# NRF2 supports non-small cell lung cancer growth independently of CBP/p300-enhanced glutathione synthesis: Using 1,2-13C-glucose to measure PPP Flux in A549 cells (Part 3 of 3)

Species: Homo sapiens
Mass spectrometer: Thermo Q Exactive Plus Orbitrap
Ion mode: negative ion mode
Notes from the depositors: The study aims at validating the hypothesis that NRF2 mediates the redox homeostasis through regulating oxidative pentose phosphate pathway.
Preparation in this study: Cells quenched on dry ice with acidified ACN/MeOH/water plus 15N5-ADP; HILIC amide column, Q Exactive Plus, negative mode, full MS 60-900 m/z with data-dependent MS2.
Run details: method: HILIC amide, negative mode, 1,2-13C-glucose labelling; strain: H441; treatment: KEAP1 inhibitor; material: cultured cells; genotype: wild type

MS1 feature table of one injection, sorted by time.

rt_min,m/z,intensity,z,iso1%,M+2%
3.24,203.056,1.2e6,-,-,-
3.24,100.039,1.1e6,-,-,-
3.24,227.067,1.0e6,-,-,-
3.24,222.011,9.7e5,-,-,-
3.24,222.044,9.3e5,-,-,-
3.24,80.964,8.0e5,-,-,-
3.24,129.004,7.9e5,-,-,-
3.24,115.003,6.7e5,-,-,-
3.24,83.013,6.5e5,-,-,-
3.24,100.003,5.8e5,-,-,-
3.24,129.018,5.7e5,-,-,-
3.24,195.810,4.7e5,-,-,-
3.24,114.046,4.4e5,-,-,-
3.24,172.024,4.1e5,-,-,-
3.24,164.835,3.6e5,-,-,-
3.24,195.992,3.6e5,-,-,-
3.24,116.030,3.3e5,-,-,-
3.24,143.034,3.3e5,-,-,-
3.24,161.008,3.3e5,-,-,-
3.24,166.017,3.1e5,-,-,-
3.24,209.960,2.9e5,-,-,-
3.25,190.058,2.9e6,1,10,27
3.25,131.009,2.0e6,-,-,-
3.25,224.018,1.5e6,-,-,-
3.25,192.024,1.2e6,-,-,-
3.25,229.155,1.1e6,-,-,-
3.25,155.045,1.0e6,-,-,-
3.25,217.071,9.3e5,-,-,-
3.25,193.027,7.8e5,-,-,-
3.25,217.108,7.1e5,-,-,-
3.25,251.005,6.5e5,-,-,-
3.25,183.004,6.4e5,-,-,-
3.25,217.034,5.9e5,-,-,-
3.25,249.098,5.8e5,-,-,-
3.25,103.039,5.7e5,-,-,-
3.25,235.045,5.5e5,-,-,-
3.25,227.022,5.0e5,-,-,-
3.25,92.898,4.7e5,-,-,-
3.25,237.052,4.6e5,-,-,-
3.25,272.795,4.3e5,-,-,-
3.25,205.071,4.2e5,-,-,-
3.25,139.981,4.2e5,-,-,-
3.25,80.974,3.2e5,-,-,-
3.25,269.016,3.1e5,-,-,-
3.25,303.003,4.7e6,-,-,-
3.25,210.931,2.7e6,-,-,-
3.25,268.801,2.0e6,-,-,-
3.25,227.032,1.9e6,-,-,-
3.25,304.946,1.7e6,-,-,-
3.25,152.883,1.5e6,-,-,-
3.25,150.886,1.5e6,-,-,-
3.25,266.804,1.1e6,-,-,-
3.25,270.976,1.1e6,-,-,-
3.25,272.982,7.9e5,-,-,-
3.25,185.045,7.3e5,-,-,-
3.25,136.060,6.5e5,-,-,-
3.25,154.880,6.3e5,-,-,-
3.25,210.842,5.9e5,-,-,-
3.25,231.087,4.8e5,-,-,-
3.25,276.978,4.6e5,-,-,-
3.25,226.025,4.3e5,-,-,-
3.25,133.050,4.0e5,-,-,-
3.25,88.003,4.0e5,-,-,-
3.25,220.028,3.8e5,-,-,-
3.25,328.757,3.8e5,-,-,-
3.25,269.249,3.6e5,-,-,-
3.25,212.839,3.6e5,-,-,-
3.25,282.986,3.5e5,-,-,-
3.25,219.051,3.4e5,-,-,-
3.25,253.012,3.3e5,-,-,-
3.25,281.025,3.3e5,-,-,-
3.25,321.024,3.2e5,-,-,-
3.25,195.945,3.1e5,-,-,-
3.25,159.844,2.8e5,-,-,-
3.25,271.061,2.7e6,-,-,-
3.25,346.872,2.1e6,-,-,-
3.25,272.065,2.0e6,-,-,-
3.25,116.971,1.7e6,-,-,-
3.25,272.055,1.5e6,-,-,-
3.25,132.899,1.4e6,-,-,-
3.25,348.870,1.3e6,-,-,-
3.25,270.798,1.3e6,-,-,-
3.25,273.068,1.2e6,-,-,-
3.25,245.975,1.2e6,-,-,-
3.25,243.968,1.1e6,-,-,-
3.25,303.013,1.1e6,-,-,-
3.25,224.067,1.0e6,-,-,-
3.25,144.048,8.9e5,-,-,-
3.25,273.059,8.3e5,-,-,-
3.25,202.108,7.4e5,-,-,-
3.25,275.036,7.3e5,-,-,-
3.25,274.062,7.1e5,-,-,-
3.25,252.089,6.4e5,-,-,-
3.25,118.968,6.4e5,-,-,-
3.25,256.039,6.2e5,-,-,-
3.25,371.105,6.1e5,-,-,-
3.25,229.048,5.1e5,-,-,-
3.25,286.912,5.1e5,-,-,-
3.25,250.082,4.9e5,-,-,-
3.25,256.059,4.8e5,-,-,-
3.25,155.865,4.4e5,-,-,-
3.25,98.023,4.3e5,-,-,-
3.25,326.760,4.1e5,-,-,-
3.25,398.104,4.1e5,-,-,-
3.25,153.868,4.0e5,-,-,-
3.25,300.067,3.9e5,-,-,-
3.25,247.981,3.9e5,-,-,-
3.25,502.633,3.8e5,-,-,-
3.25,199.804,3.6e5,-,-,-
3.25,162.842,3.1e5,-,-,-
3.26,127.000,5.0e6,1,7,-
3.26,188.041,4.3e6,-,-,-
3.26,258.055,3.5e6,1,13,8
3.26,114.935,2.8e6,-,-,-
3.26,135.894,2.5e6,-,-,-
3.26,171.027,2.1e6,-,-,-
3.26,169.833,1.7e6,-,-,-
3.26,167.836,1.5e6,-,-,-
3.26,190.038,1.5e6,-,-,-
3.26,269.055,1.5e6,-,-,-
3.26,173.033,1.5e6,-,-,-
3.26,294.032,8.6e5,-,-,-
3.26,171.831,8.5e5,-,-,-
3.26,219.033,6.5e5,-,-,-
3.26,197.807,6.4e5,-,-,-
3.26,296.029,5.5e5,-,-,-
3.26,190.047,5.2e5,-,-,-
3.26,173.003,5.0e5,-,-,-
3.26,275.065,4.5e5,-,-,-
3.26,442.142,4.3e5,-,-,-
3.26,305.010,4.1e5,-,-,-
3.26,271.052,3.6e5,-,-,-
3.26,119.946,3.5e5,-,-,-
3.26,172.020,3.0e5,-,-,-
3.27,255.233,1.4e6,1,29,-
3.27,148.979,1.1e6,-,-,-
3.27,170.023,7.3e5,-,-,-
3.27,227.201,3.7e5,-,-,-
3.27,241.217,3.7e5,-,-,-
3.27,116.927,4.0e6,-,-,-
3.27,112.984,3.1e6,-,-,-
3.27,146.982,3.1e6,-,-,-
3.27,61.017,2.6e6,-,-,-
3.27,194.905,1.8e6,-,-,-
3.27,155.001,1.1e6,-,-,-
3.27,283.264,1.1e6,-,-,-
3.27,100.932,6.6e5,-,-,-
3.27,401.078,5.5e5,-,-,-
3.27,119.016,4.3e5,-,-,-
3.27,95.951,3.0e5,-,-,-
3.27,61.987,1.8e6,-,-,-
3.27,102.956,1.2e6,-,-,-
3.27,104.953,4.8e5,-,-,-
3.28,123.901,5.0e6,-,-,-
3.28,116.933,2.3e6,-,-,-
3.28,146.965,4.0e5,-,-,-
3.28,146.982,3.1e6,1,10,-
3.28,212.979,1.8e6,-,-,-
3.28,125.899,1.8e6,-,-,-
3.29,150.986,8.0e5,-,-,-
3.29,135.970,5.7e5,-,-,-
3.29,73.028,3.5e5,-,-,-
3.29,212.834,4.8e5,-,-,-
3.30,297.280,3.1e5,-,-,-
3.30,114.935,4.9e6,-,-,-
3.30,140.985,6.1e5,-,-,-
3.31,214.832,4.1e5,-,-,-
3.31,189.045,3.6e5,-,-,-
3.32,166.050,3.7e5,-,-,-
3.32,297.077,3.6e5,-,-,-
3.32,234.081,3.7e6,-,-,-
3.32,65.013,1.7e6,-,-,-
3.32,145.052,1.6e6,-,-,-
3.32,127.896,8.3e5,-,-,-
3.32,91.035,3.9e5,-,-,-
3.33,326.120,3.8e6,-,-,-
3.33,324.113,3.6e6,-,-,-
3.33,144.048,3.2e6,-,-,-
3.33,325.116,2.6e6,-,-,-
3.33,235.084,2.1e6,-,-,-
3.33,327.123,2.0e6,-,-,-
3.33,236.088,1.5e6,-,-,-
3.33,237.091,1.1e6,-,-,-
3.33,328.126,1.0e6,-,-,-
3.33,233.078,1.0e6,-,-,-
3.33,143.045,8.3e5,-,-,-
3.33,323.110,8.0e5,-,-,-
3.33,140.985,6.9e5,-,-,-
3.33,329.130,6.5e5,-,-,-
3.33,116.053,4.8e5,-,-,-
3.33,126.038,3.2e5,-,-,-
3.33,91.033,1.2e6,-,-,-
3.33,111.019,8.4e5,-,-,-
3.34,203.868,2.8e5,-,-,-
3.34,125.899,1.7e6,-,-,-
3.34,91.001,1.3e6,-,-,-
3.34,198.069,1.0e6,1,20,-
3.34,152.064,4.6e6,1,19,14
3.34,242.096,2.8e6,-,-,-
3.34,250.082,3.3e5,-,-,-
